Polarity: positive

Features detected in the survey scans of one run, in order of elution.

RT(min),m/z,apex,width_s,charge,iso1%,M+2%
0.30,177.572,5.3e3,2,-,-,-
0.30,143.048,5.0e3,1,-,-,-
0.30,371.961,3.7e3,1,-,-,-
0.30,202.632,3.6e3,2,-,-,-
0.31,124.041,1.8e4,2,-,-,-
0.31,198.941,1.6e4,2,1,18,-
0.31,125.038,1.5e4,1,-,-,-
0.31,182.964,1.0e4,2,-,-,-
0.31,200.975,9.5e3,1,-,-,-
0.31,323.094,7.9e3,2,-,-,-
0.31,216.953,6.9e3,2,-,-,-
0.31,195.995,6.6e3,1,-,-,-
0.31,268.952,6.5e3,1,-,-,-
0.31,300.079,5.7e3,2,-,-,-
0.31,164.067,5.5e3,2,-,-,-
0.31,159.561,4.3e3,2,-,-,-
0.31,73.532,4.2e3,2,-,-,-
0.31,100.024,4.0e3,1,-,-,-
0.31,327.989,3.7e3,1,-,-,-
0.31,199.614,3.6e3,2,-,-,-
0.31,82.537,3.2e3,2,-,-,-
0.31,342.104,1.7e4,1,-,-,-
0.31,413.025,8.4e3,1,-,-,-
0.31,341.103,8.4e3,2,-,-,-
0.31,244.168,4.6e3,2,-,-,-
0.31,324.094,4.2e3,1,-,-,-
0.31,372.264,3.7e3,2,-,-,-
0.31,261.160,3.5e3,1,-,-,-
0.32,84.081,2.0e4,1,-,-,-
0.32,188.176,1.2e4,3,-,-,-
0.32,389.024,2.1e4,1,-,-,-
0.32,489.126,1.7e4,1,-,-,-
0.32,321.036,1.3e4,1,-,-,-
0.33,336.845,2.5e4,1,-,-,-
0.33,610.891,2.4e4,1,-,-,-
0.33,526.930,2.4e4,1,-,-,-
0.33,510.955,2.3e4,1,-,-,-
0.33,459.105,2.1e4,1,-,-,-
0.33,322.869,1.9e4,1,-,-,-
0.33,376.976,1.6e4,1,-,-,-
0.33,475.078,1.4e4,1,-,-,-
0.33,472.824,1.2e4,1,-,-,-
0.33,572.923,1.2e4,1,-,-,-
0.33,443.130,1.0e4,1,-,-,-
0.33,456.847,1.0e4,1,-,-,-
0.33,528.928,6.4e3,1,-,-,-
0.33,678.880,5.6e3,2,-,-,-
0.33,662.905,5.6e3,1,-,-,-
0.33,540.813,5.5e3,1,-,-,-
0.33,338.846,5.1e3,1,-,-,-
0.33,646.932,4.1e3,3,-,-,-
0.33,200.042,4.0e3,1,-,-,-
0.33,178.059,3.4e3,2,-,-,-
0.33,358.839,2.5e4,1,-,-,-
0.33,306.988,2.3e4,1,-,-,-
0.33,292.849,2.3e4,1,-,-,-
0.33,578.780,1.8e4,1,-,-,-
0.33,342.864,1.6e4,1,-,-,-
0.33,562.804,1.5e4,1,-,-,-
0.33,124.924,1.5e4,1,-,-,-
0.33,428.825,1.4e4,1,-,-,-
0.33,402.984,1.3e4,1,-,-,-
0.33,646.767,1.2e4,1,-,-,-
0.33,189.161,1.1e4,2,-,-,-
0.33,528.763,1.1e4,1,-,-,-
0.33,387.009,1.1e4,1,-,-,-
0.33,219.086,9.8e3,2,-,-,-
0.33,626.867,9.4e3,1,-,-,-
0.33,594.751,8.5e3,1,-,-,-
0.33,392.951,7.1e3,2,-,-,-
0.33,730.733,6.6e3,1,-,-,-
0.33,319.022,5.7e3,1,-,-,-
0.33,367.963,5.6e3,2,-,-,-
0.33,308.989,3.9e3,2,-,-,-
0.34,151.952,2.1e4,1,-,-,-
0.34,252.035,1.3e4,1,-,-,-
0.34,197.101,4.7e3,2,-,-,-
0.34,179.092,3.9e3,2,-,-,-
0.34,203.933,2.1e4,2,-,-,-
0.34,214.852,1.9e4,1,-,-,-
0.34,291.978,1.1e4,1,-,-,-
0.34,180.904,9.7e3,2,-,-,-
0.34,414.006,8.8e3,2,-,-,-
0.34,156.887,4.8e3,2,-,-,-
0.34,398.036,3.3e3,2,-,-,-
0.35,217.940,1.2e4,2,-,-,-
0.35,459.043,4.8e3,1,-,-,-
0.35,486.870,3.2e3,1,-,-,-
0.35,185.961,1.9e4,2,-,-,-
0.35,385.005,1.8e4,1,-,-,-
0.35,162.957,1.7e4,1,-,-,-
0.35,432.228,1.6e4,1,-,-,-
0.35,399.149,1.5e4,1,-,-,-
0.35,366.906,1.4e4,2,-,-,-
0.35,321.895,1.3e4,2,-,-,-
0.35,484.868,9.8e3,1,-,-,-
0.35,337.869,9.6e3,1,-,-,-
0.35,169.987,9.4e3,2,-,-,-
0.35,380.914,9.0e3,1,-,-,-
0.35,468.897,8.6e3,2,-,-,-
